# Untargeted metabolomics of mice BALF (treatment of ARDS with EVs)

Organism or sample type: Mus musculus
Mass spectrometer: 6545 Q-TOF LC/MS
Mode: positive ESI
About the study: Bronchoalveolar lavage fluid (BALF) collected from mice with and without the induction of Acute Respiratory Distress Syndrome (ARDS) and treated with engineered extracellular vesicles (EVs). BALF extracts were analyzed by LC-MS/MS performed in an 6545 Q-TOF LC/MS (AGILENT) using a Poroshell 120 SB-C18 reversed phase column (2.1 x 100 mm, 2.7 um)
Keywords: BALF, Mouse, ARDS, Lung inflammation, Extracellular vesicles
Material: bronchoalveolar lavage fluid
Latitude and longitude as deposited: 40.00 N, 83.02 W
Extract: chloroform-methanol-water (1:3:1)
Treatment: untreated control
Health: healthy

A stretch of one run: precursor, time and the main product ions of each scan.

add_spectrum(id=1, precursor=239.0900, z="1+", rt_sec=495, msms=[(56.9655, 146), (84.9575, 92), (108.9686, 98), (114.9928, 186), (115.0259, 11), (134.9431, 90), (134.9606, 21), (142.9837, 262), (143.0269, 13), (151.9253, 84), (160.9034, 21), (160.9394, 49), (166.9317, 99), (167.1024, 35), (174.9557, 89), (175.0475, 246), (179.9046, 17), (184.8245, 61), (188.9171, 81), (188.9325, 132), (188.9511, 33), (192.8941, 89), (192.9657, 76), (193.0729, 155), (193.0997, 26), (193.8561, 78), (206.8906, 227), (207.0728, 184), (207.1014, 140), (207.1288, 12), (220.9324, 93), (220.9593, 48), (221.0411, 118), (221.0748, 11), (239.0911, 999)])

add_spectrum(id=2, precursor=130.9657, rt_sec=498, msms=[(56.9657, 94), (84.9593, 999), (85.0019, 10), (85.0810, 10), (100.9355, 51), (102.9537, 58), (114.9687, 91), (114.9853, 20), (116.9756, 14), (130.9658, 320)])

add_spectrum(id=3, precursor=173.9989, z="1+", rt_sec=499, msms=[(51.9400, 763), (81.9498, 308), (86.0960, 966), (86.1212, 56), (99.0107, 235), (127.0041, 999), (127.0579, 40), (127.9604, 521), (130.0374, 643), (138.1302, 890)])

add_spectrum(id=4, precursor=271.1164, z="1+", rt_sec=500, msms=[(123.0432, 604), (133.0658, 320), (156.9122, 102), (189.0227, 214), (189.0575, 648), (189.0848, 77), (189.9623, 250), (190.9733, 449), (191.0346, 34), (192.9621, 553), (197.0794, 924), (203.0529, 48), (206.8883, 999), (206.9578, 123), (207.0366, 130), (213.9021, 624), (220.9301, 60), (220.9703, 567), (221.9021, 325), (222.9087, 495), (224.9113, 666), (225.0796, 217), (252.8340, 330), (252.9065, 322)])

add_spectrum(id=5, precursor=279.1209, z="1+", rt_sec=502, msms=[(55.0556, 103), (80.9462, 30), (84.9592, 19), (100.1136, 77), (102.0557, 60), (112.9926, 64), (134.9409, 86), (141.1183, 97), (145.0178, 26), (152.0596, 13), (169.1416, 80), (171.9131, 78), (176.9128, 21), (179.0340, 17), (185.9583, 34), (188.9656, 33), (189.0236, 87), (189.8707, 42), (191.1044, 218), (192.0978, 25), (200.8852, 13), (203.0348, 72), (212.8674, 36), (214.8638, 53), (216.9443, 72), (217.8723, 59), (221.0384, 52), (222.9132, 35), (224.8997, 16), (226.9028, 53), (233.8731, 42), (235.9622, 47), (236.8530, 29), (261.0763, 18), (261.1682, 91), (279.1212, 999)])

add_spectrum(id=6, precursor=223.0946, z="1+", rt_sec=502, msms=[(84.9562, 50), (92.9473, 125), (99.0834, 46), (103.0146, 29), (128.9644, 122), (128.9859, 9), (137.9486, 107), (145.0296, 10), (149.0232, 86), (159.9458, 53), (172.9358, 175), (187.9400, 76), (190.9454, 109), (190.9681, 130), (204.9804, 95), (223.0939, 999)])

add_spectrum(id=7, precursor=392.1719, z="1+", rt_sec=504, msms=[(57.0721, 11), (160.9905, 233), (161.0588, 5), (232.1906, 135), (233.1970, 32), (254.1741, 275), (254.2318, 6), (255.0467, 7), (255.1756, 22), (338.9481, 19), (344.2429, 6), (375.1467, 7), (382.1770, 29), (392.1722, 999)])

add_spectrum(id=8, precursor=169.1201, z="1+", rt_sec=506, msms=[(60.9377, 50), (76.9238, 42), (84.9569, 130), (88.9987, 103), (103.0147, 74), (104.9251, 47), (106.9440, 172), (111.0808, 69), (118.9211, 361), (118.9446, 16), (119.0073, 263), (121.0126, 82), (122.9513, 53), (132.9788, 57), (133.0283, 98), (136.9307, 999), (138.9752, 125), (145.9275, 124), (150.9129, 157), (169.1201, 320)])

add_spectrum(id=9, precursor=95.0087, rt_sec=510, msms=[(75.0004, 44), (76.9960, 135), (92.9931, 100), (95.0084, 999)])

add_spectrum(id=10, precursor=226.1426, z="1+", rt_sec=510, msms=[(84.9600, 127), (98.9771, 111), (101.0055, 27), (103.0537, 43), (109.0664, 81), (162.9359, 51), (164.9526, 83), (193.0525, 28), (194.1136, 999), (194.1654, 14), (195.0566, 31), (208.0665, 61), (209.0450, 35), (226.1408, 122)])

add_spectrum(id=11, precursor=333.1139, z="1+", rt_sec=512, msms=[(108.9738, 89), (109.0278, 41), (112.9890, 31), (123.1185, 71), (128.0706, 17), (132.9015, 21), (169.0822, 61), (171.1116, 31), (187.0832, 88), (196.9749, 93), (204.9049, 73), (205.0714, 66), (212.8508, 34), (213.0532, 150), (213.9807, 95), (220.1032, 39), (229.0851, 20), (233.0146, 59), (237.9431, 24), (243.1029, 21), (246.9173, 36), (246.9328, 16), (250.9239, 29), (264.9315, 32), (268.9526, 12), (269.8310, 63), (283.0053, 20), (283.8828, 33), (284.8529, 139), (300.8775, 48), (306.3205, 73), (314.8514, 27), (315.0944, 68), (315.8233, 44), (316.1180, 76), (333.1114, 999)])

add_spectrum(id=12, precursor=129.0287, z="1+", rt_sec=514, msms=[(55.0517, 92), (56.9425, 342), (57.0333, 28), (68.9833, 302), (69.0692, 187), (79.0132, 150), (79.0300, 25), (83.0087, 96), (83.0864, 46), (84.9615, 125), (85.9918, 26), (94.9530, 43), (94.9977, 141), (96.8956, 36), (97.0041, 999), (97.0563, 21), (98.9756, 62), (100.9552, 74), (105.0048, 12), (107.0098, 92), (111.1130, 20)])

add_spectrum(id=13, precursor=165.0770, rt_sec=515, msms=[(84.9600, 126), (88.9696, 139), (88.9977, 48), (89.0366, 21), (91.0362, 55), (99.9328, 44), (101.0105, 128), (116.9608, 93), (122.0735, 14), (123.0816, 11), (132.9028, 87), (132.9588, 999), (133.0313, 133), (134.0076, 30), (134.9405, 43), (147.0381, 48), (147.0905, 11), (148.9406, 53)])

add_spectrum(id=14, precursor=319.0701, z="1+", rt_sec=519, msms=[(98.9728, 99), (161.0547, 49), (165.1043, 113), (170.0220, 999), (170.0816, 21), (171.0302, 660), (176.1904, 43), (204.9786, 211), (217.0634, 56), (222.8936, 136), (237.8914, 192), (237.9274, 14), (240.9246, 167), (249.0119, 51), (250.9034, 68), (250.9459, 26), (255.0205, 157), (256.9354, 207), (262.8835, 218), (266.8821, 177), (268.1025, 28), (268.9142, 671), (269.2218, 49), (269.8269, 46), (269.9162, 153), (269.9493, 26), (272.8976, 42), (282.9101, 67), (286.1338, 78), (287.1049, 24), (287.1366, 155), (287.1733, 11), (299.1144, 39), (301.1065, 116), (301.1265, 19), (302.8340, 29)])

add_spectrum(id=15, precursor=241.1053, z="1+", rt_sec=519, msms=[(126.0898, 93), (144.9378, 336), (163.0382, 202), (168.0663, 51), (172.9352, 65), (181.1279, 55), (195.0857, 50), (241.1040, 999)])

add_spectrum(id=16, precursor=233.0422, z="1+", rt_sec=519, msms=[(55.9773, 96), (58.0641, 240), (84.9594, 999), (84.9881, 66), (85.0016, 24), (109.0643, 396), (122.9745, 223), (123.0025, 421), (129.0016, 778), (129.0460, 28), (129.0715, 18), (142.9853, 91), (156.9757, 208), (166.9131, 76), (169.0038, 278), (170.9580, 311), (182.9823, 179), (183.0144, 458), (200.9528, 276), (201.0404, 437), (214.9568, 119), (215.0097, 46)])

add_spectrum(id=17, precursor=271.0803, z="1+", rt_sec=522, msms=[(84.9574, 303), (84.9785, 31), (86.9630, 604), (153.0551, 291), (153.0717, 63), (161.0674, 489), (181.9051, 128), (190.1003, 758), (190.1277, 101), (197.0413, 335), (216.8837, 198), (216.9144, 114), (224.9097, 233), (225.0759, 999), (235.2192, 35), (252.9043, 495)])

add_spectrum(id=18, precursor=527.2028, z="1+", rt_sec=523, msms=[(68.9677, 22), (130.0591, 17), (189.1242, 10), (233.0729, 16), (259.0832, 24), (260.1314, 11), (274.1388, 10), (303.1158, 19), (303.1362, 21), (321.1181, 19), (333.1470, 13), (338.8230, 18), (347.1356, 24), (409.1754, 28), (418.9775, 21), (453.0736, 14), (453.2020, 999), (453.3020, 19), (454.0826, 13), (454.2152, 39), (476.8166, 12), (481.1977, 16), (495.2333, 15)])

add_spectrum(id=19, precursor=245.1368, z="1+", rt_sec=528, msms=[(97.0646, 109), (97.1009, 7), (110.0332, 132), (114.9371, 144), (114.9813, 6), (121.0629, 63), (142.9603, 61), (149.0931, 66), (153.0040, 19), (167.0948, 40), (180.8914, 94), (180.9204, 10), (182.9106, 35), (198.9098, 36), (199.0275, 54), (210.8424, 10), (228.0266, 21), (245.1369, 999)])

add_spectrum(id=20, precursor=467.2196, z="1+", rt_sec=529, msms=[(129.0983, 58), (140.1465, 76), (146.9812, 15), (151.8838, 12), (157.0486, 43), (157.0632, 14), (216.0969, 40), (229.2136, 12), (273.1277, 63), (273.2711, 13), (281.0937, 59), (287.1090, 46), (294.9159, 22), (370.6533, 85), (377.1786, 31), (392.8777, 18), (399.1930, 12), (408.1504, 16), (413.9864, 11), (415.4138, 12), (420.9213, 54), (421.1769, 15), (435.2072, 51), (435.2265, 18), (437.2032, 27), (439.9306, 17), (444.2577, 23), (449.1990, 999), (449.2490, 143), (449.3114, 17), (449.9732, 18), (450.2032, 24), (465.1391, 34)])

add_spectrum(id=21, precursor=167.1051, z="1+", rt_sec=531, msms=[(58.9420, 999), (58.9753, 24), (74.9315, 713), (79.0561, 404), (84.9251, 62), (84.9591, 859), (88.9526, 713), (88.9735, 102), (90.9719, 277), (93.9928, 57), (102.9337, 378), (104.9508, 54), (105.9075, 19), (106.9726, 208), (118.9196, 155), (120.9561, 557), (120.9904, 16), (122.9690, 165), (125.0952, 125), (133.9554, 511), (134.9566, 76), (135.0204, 381), (135.0595, 20), (136.0985, 292), (136.9834, 61), (148.9565, 215), (149.0107, 137), (149.0453, 168)])

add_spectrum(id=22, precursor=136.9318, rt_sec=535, msms=[(80.0238, 9), (88.9956, 62), (90.9496, 77), (92.9396, 30), (92.9613, 6), (101.0086, 61), (118.9243, 48), (129.0012, 55), (135.0225, 24), (136.9317, 999)])

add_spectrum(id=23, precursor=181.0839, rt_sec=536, msms=[(61.0411, 42), (84.9588, 130), (116.9859, 268), (130.9624, 72), (134.9411, 101), (134.9686, 7), (148.9379, 65), (148.9665, 29), (149.0072, 338), (152.9067, 28), (153.0294, 10), (157.9910, 54), (162.9388, 125), (162.9662, 45), (162.9907, 23), (163.0203, 46), (163.0611, 67), (181.0840, 999)])

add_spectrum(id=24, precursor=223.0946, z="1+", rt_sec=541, msms=[(73.0290, 360), (84.9593, 718), (85.0535, 17), (108.0752, 170), (121.0262, 274), (123.0786, 225), (123.1089, 31), (123.8940, 408), (128.9443, 531), (144.9873, 304), (145.9046, 280), (147.0399, 155), (147.9285, 157), (152.9505, 605), (153.0029, 22), (158.9317, 409), (158.9816, 498), (164.9358, 250), (172.9340, 161), (172.9566, 526), (186.9703, 587), (186.9987, 42), (190.9038, 351), (204.9061, 353), (205.0384, 283), (223.0929, 999)])

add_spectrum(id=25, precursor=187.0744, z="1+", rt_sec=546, msms=[(82.9597, 416), (84.9544, 30), (109.0639, 277), (111.0632, 623), (111.1194, 20), (113.0084, 256), (118.9166, 142), (118.9435, 282), (121.1087, 79), (122.0009, 187), (123.0071, 154), (124.9664, 182), (136.9306, 999), (137.0762, 66), (138.9783, 721), (143.9426, 58), (154.9755, 631)])

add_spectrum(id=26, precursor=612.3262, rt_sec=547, msms=[(108.0618, 21), (201.1608, 11), (354.9204, 71), (577.0666, 14), (587.2549, 33), (596.3249, 26), (605.5251, 71), (605.5917, 10), (606.1925, 10), (606.2764, 72), (606.3907, 15), (606.4375, 6), (606.5534, 39), (607.3727, 73), (607.4869, 11), (609.4668, 8), (610.0610, 11), (612.3251, 999)])

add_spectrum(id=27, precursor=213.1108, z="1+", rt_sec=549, msms=[(83.0202, 222), (84.9573, 411), (91.0648, 99), (114.9738, 214), (123.0130, 165), (133.9119, 158), (134.9397, 166), (135.1181, 106), (145.9318, 593), (145.9558, 63), (147.0246, 596), (147.0908, 47), (148.9964, 156), (157.9035, 32), (162.9369, 288), (162.9919, 25), (163.0142, 140), (176.9109, 251), (177.0239, 488), (180.8808, 90), (181.0829, 999), (184.9717, 117), (194.9384, 213), (196.0530, 232)])

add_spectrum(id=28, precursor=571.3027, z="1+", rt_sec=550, msms=[(81.0318, 46), (83.0480, 31), (87.0450, 28), (95.0851, 68), (97.0666, 27), (121.1016, 21), (127.0745, 27), (131.0867, 47), (166.0966, 17), (166.1303, 29), (175.1086, 15), (185.0927, 59), (199.0921, 35), (201.1581, 43), (216.0973, 32), (227.0855, 23), (244.1405, 23), (281.1352, 18), (299.1794, 24), (308.1321, 14), (309.1682, 17), (315.1754, 37), (374.2285, 19), (431.1647, 18), (497.2292, 134), (497.2693, 31), (498.2216, 15), (507.2736, 32), (509.2653, 27), (523.2634, 23), (525.3004, 16), (536.3181, 32), (553.2857, 999), (553.4197, 35), (553.7396, 25), (554.2914, 40)])

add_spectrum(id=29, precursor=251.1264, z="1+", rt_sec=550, msms=[(84.9601, 283), (120.9396, 35), (133.0198, 198), (142.9800, 152), (143.0072, 14), (149.0195, 99), (163.0157, 166), (163.0390, 22), (163.1091, 789), (163.1561, 23), (172.9352, 16), (177.1966, 20), (186.9072, 102), (200.9216, 103), (200.9499, 11), (201.0031, 58), (204.9987, 60), (205.1218, 201), (207.0699, 106), (209.9079, 418), (209.9588, 32), (209.9844, 26), (214.9382, 43), (223.9698, 164), (232.9489, 52), (233.1184, 136), (234.9496, 80), (251.1284, 999)])

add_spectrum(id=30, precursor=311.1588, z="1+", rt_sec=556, msms=[(71.0476, 257), (111.0111, 611), (130.0464, 479), (131.0376, 748), (133.1014, 446), (138.0628, 981), (167.0183, 239), (181.0833, 637), (186.9458, 476), (188.1112, 166), (189.0465, 267), (193.0429, 153), (196.9807, 491), (203.0334, 360), (208.9496, 339), (210.1558, 242), (219.0647, 212), (233.8898, 358), (234.8620, 172), (238.8542, 481), (246.9553, 754), (249.1106, 339), (251.0677, 543), (253.1090, 689), (260.9400, 340), (260.9743, 999), (261.1007, 459), (264.9250, 223), (265.0905, 334), (267.1247, 166), (269.1503, 207), (274.9197, 317), (275.0207, 415), (280.1543, 288), (289.1084, 621), (295.1372, 402)])

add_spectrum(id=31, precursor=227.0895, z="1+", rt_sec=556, msms=[(56.0514, 153), (83.0828, 154), (84.9579, 999), (117.1365, 354), (123.0770, 776), (123.1281, 17), (123.1479, 15), (130.9457, 65), (148.9562, 676), (149.0108, 20), (160.9365, 327), (162.9062, 200), (162.9360, 213), (162.9702, 238), (162.9874, 49), (165.0441, 46), (176.9385, 44), (181.1384, 135), (191.0106, 232), (192.9825, 162), (194.8722, 112), (194.9328, 446), (194.9596, 50), (195.0518, 121), (196.0188, 38), (199.1218, 145), (205.9053, 84), (209.0756, 276), (210.1462, 244), (227.0890, 208)])

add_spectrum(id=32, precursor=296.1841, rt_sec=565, msms=[(89.0593, 104), (102.0631, 23), (133.0830, 36), (208.8134, 7), (246.7892, 42), (264.8916, 7), (278.9493, 9), (287.8692, 32), (296.1838, 999)])

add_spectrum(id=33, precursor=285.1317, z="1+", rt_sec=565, msms=[(55.0568, 178), (71.0510, 149), (73.0277, 161), (93.0688, 124), (100.1112, 613), (108.0326, 240), (130.0444, 255), (152.0610, 522), (153.0474, 152), (174.0711, 682), (175.0575, 235), (176.0666, 91), (177.1142, 132), (183.0800, 169), (183.8701, 132), (195.0752, 301), (196.0879, 999), (196.9784, 71), (197.0758, 616), (206.0861, 237), (208.8845, 131), (210.1461, 298), (218.0983, 933), (227.1759, 284), (228.1112, 106), (233.2951, 59), (240.9159, 278), (241.0987, 257), (248.9153, 87), (252.9323, 157), (253.1120, 127), (259.0835, 105), (262.1234, 191), (263.1117, 102), (266.9771, 70), (277.0935, 184)])

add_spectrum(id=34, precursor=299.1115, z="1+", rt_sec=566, msms=[(58.0619, 114), (80.9488, 186), (80.9742, 22), (80.9900, 8), (87.0464, 91), (91.0552, 142), (99.0422, 78), (109.0637, 60), (113.0591, 62), (135.0778, 97), (137.0282, 211), (180.9183, 116), (190.9857, 44), (195.0618, 544), (195.1173, 10), (201.1558, 16), (208.9184, 61), (208.9801, 46), (211.1291, 72), (213.0707, 363), (216.9379, 176), (220.9059, 163), (234.9332, 126), (237.8860, 136), (239.0846, 102), (239.0998, 28), (252.9980, 24), (260.9472, 49), (262.0374, 44), (267.1190, 42), (280.8680, 171), (280.8989, 210), (281.0477, 63), (282.1604, 33), (282.3238, 28), (299.1118, 999)])

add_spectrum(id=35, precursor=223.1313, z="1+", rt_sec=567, msms=[(84.9579, 452), (122.9682, 209), (128.9387, 110), (149.0181, 460), (158.9779, 534), (161.0370, 724), (170.9992, 303), (172.9323, 387), (172.9855, 366), (173.0677, 58), (191.1090, 999), (191.1788, 29), (191.2150, 281), (204.9340, 147), (223.1311, 296)])

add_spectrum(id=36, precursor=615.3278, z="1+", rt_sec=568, msms=[(55.0540, 43), (57.0687, 51), (81.0350, 64), (83.0485, 107), (85.0634, 35), (87.0422, 40), (101.0593, 41), (119.0850, 40), (123.0816, 54), (129.0691, 94), (133.0630, 36), (135.0979, 50), (141.0896, 56), (142.0747, 37), (153.0889, 69), (182.0832, 41), (200.1035, 86), (219.1366, 76), (223.1490, 42), (260.1233, 36), (281.1577, 54), (293.1198, 47), (341.2017, 78), (347.7210, 71), (373.2356, 63), (434.2787, 34), (435.2638, 33), (462.8352, 44), (463.2878, 39), (529.2818, 38), (541.2571, 284), (551.3077, 87), (557.6615, 35), (597.3104, 999), (598.3156, 50), (615.3333, 578)])

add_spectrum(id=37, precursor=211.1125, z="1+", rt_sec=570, msms=[(56.9441, 903), (56.9638, 958), (68.9816, 956), (84.9580, 333), (102.9357, 308), (151.0720, 361), (157.0615, 383), (157.0923, 36), (162.0203, 510), (165.1030, 434), (166.9362, 316), (167.8858, 230), (178.9311, 968), (178.9611, 999), (178.9989, 91), (181.1980, 52), (192.9367, 390), (211.1106, 872)])

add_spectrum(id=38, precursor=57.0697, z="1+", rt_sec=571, msms=[(55.9348, 308), (56.9393, 17), (56.9643, 999), (57.0010, 15), (57.0466, 24), (57.0700, 329), (57.1617, 33), (57.4805, 49)])

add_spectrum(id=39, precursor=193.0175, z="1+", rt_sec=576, msms=[(84.9560, 28), (103.0131, 16), (105.0371, 56), (111.0057, 23), (114.0423, 163), (114.9718, 47), (117.0011, 453), (117.0335, 17), (121.0244, 30), (127.9411, 80), (128.9353, 33), (128.9847, 31), (131.0084, 91), (142.9188, 54), (142.9503, 116), (143.1434, 15), (143.8196, 14), (144.9453, 43), (148.9647, 23), (149.0234, 81), (160.9410, 108), (160.9919, 999), (161.8104, 13), (175.0403, 90)])

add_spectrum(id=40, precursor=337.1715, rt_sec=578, msms=[(123.0826, 10), (304.8409, 9), (328.1774, 5), (329.1889, 91), (337.1715, 999)])
